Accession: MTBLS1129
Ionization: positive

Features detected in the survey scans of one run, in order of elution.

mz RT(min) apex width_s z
570.262 2.57 7.8e3 2 2
424.902 2.57 7.4e3 2 3
552.266 2.57 6.6e3 8 -
415.559 2.57 6.0e3 2 3
653.322 2.57 5.7e3 2 1
381.672 2.58 1.8e4 3 2
378.159 2.58 1.2e4 2 3
695.354 2.58 8.2e3 2 2
465.240 2.58 5.3e3 3 -
566.730 2.58 5.0e3 2 2
421.242 2.58 4.7e3 3 -
544.684 2.58 3.7e3 2 -
332.659 2.58 1.8e4 3 2
406.735 2.58 7.4e3 2 2
474.244 2.58 6.8e3 3 2
340.820 2.58 6.4e3 2 -
474.494 2.58 6.0e3 2 -
476.558 2.58 5.0e3 2 -
632.324 2.58 4.1e3 2 -
526.294 2.59 1.5e4 2 -
526.044 2.59 1.4e4 2 2
443.255 2.59 1.4e4 4 -
358.207 2.59 5.1e3 3 -
257.979 2.59 4.3e3 2 -
701.386 2.59 3.8e3 2 -
401.838 2.59 2.0e4 2 3
612.980 2.59 1.2e4 2 3
371.691 2.59 9.4e3 2 -
602.249 2.59 8.2e3 2 2
471.596 2.59 6.8e3 2 3
472.281 2.59 4.9e3 3 -
414.489 2.59 4.8e3 2 3
301.632 2.59 4.0e3 2 -
594.268 2.59 3.6e3 2 -
459.987 2.60 2.1e4 2 2
460.241 2.60 1.8e4 3 -
461.266 2.60 9.2e3 2 2
363.163 2.60 9.0e3 2 -
345.198 2.60 6.7e3 2 3
469.727 2.60 6.4e3 2 -
385.144 2.60 5.9e3 2 -
469.474 2.60 5.9e3 2 -
386.730 2.60 4.6e3 2 2
625.962 2.60 3.5e3 2 3
554.286 2.60 7.7e3 2 -
627.284 2.60 6.0e3 1 -
239.969 2.60 5.8e3 11 -
555.263 2.60 5.0e3 3 2
246.170 2.60 3.8e3 2 -
709.651 2.61 1.6e4 2 1
710.505 2.61 1.5e4 2 -
621.572 2.61 1.5e4 2 -
452.731 2.61 1.3e4 3 2
827.754 2.61 1.3e4 2 1
993.703 2.61 1.1e4 3 -
993.899 2.61 8.2e3 2 -
174.054 2.61 7.2e3 2 -
715.357 2.61 6.9e3 2 -
196.036 2.61 6.8e3 2 -
660.774 2.61 6.5e3 2 -
834.242 2.61 6.3e3 3 3
715.498 2.61 6.1e3 2 -
770.736 2.61 6.0e3 3 -
660.629 2.61 4.8e3 2 -
715.213 2.61 4.6e3 3 -
661.059 2.61 4.2e3 2 -
770.566 2.61 4.2e3 2 3
578.307 2.61 4.0e3 2 -
771.074 2.61 3.7e3 2 -
345.880 2.61 3.5e3 2 -
177.138 2.61 3.5e3 6 -
621.319 2.61 2.0e4 3 -
621.446 2.61 1.8e4 2 -
621.195 2.61 1.4e4 3 -
671.777 2.61 1.2e4 2 2
993.503 2.61 1.1e4 2 -
834.411 2.61 9.3e3 2 -
573.756 2.61 9.1e3 3 2
443.755 2.61 8.8e3 3 2
993.306 2.61 8.5e3 3 1
460.837 2.61 8.2e3 2 -
535.257 2.61 7.6e3 3 -
548.934 2.61 7.2e3 3 3
834.747 2.61 6.8e3 3 -
621.822 2.61 5.7e3 2 -
663.792 2.61 5.4e3 2 -
994.103 2.61 5.4e3 2 -
621.069 2.61 5.1e3 2 -
715.641 2.61 5.1e3 2 -
475.209 2.61 3.6e3 2 -
357.178 2.62 1.1e4 2 3
643.285 2.62 6.5e3 2 -
426.234 2.62 5.3e3 2 2
635.798 2.62 5.3e3 2 -
535.766 2.62 4.7e3 2 -
395.489 2.62 4.3e3 2 3
336.394 2.62 4.3e3 2 -
509.026 2.62 3.4e3 2 -
624.305 2.62 2.3e4 2 2
312.657 2.62 1.7e4 3 -
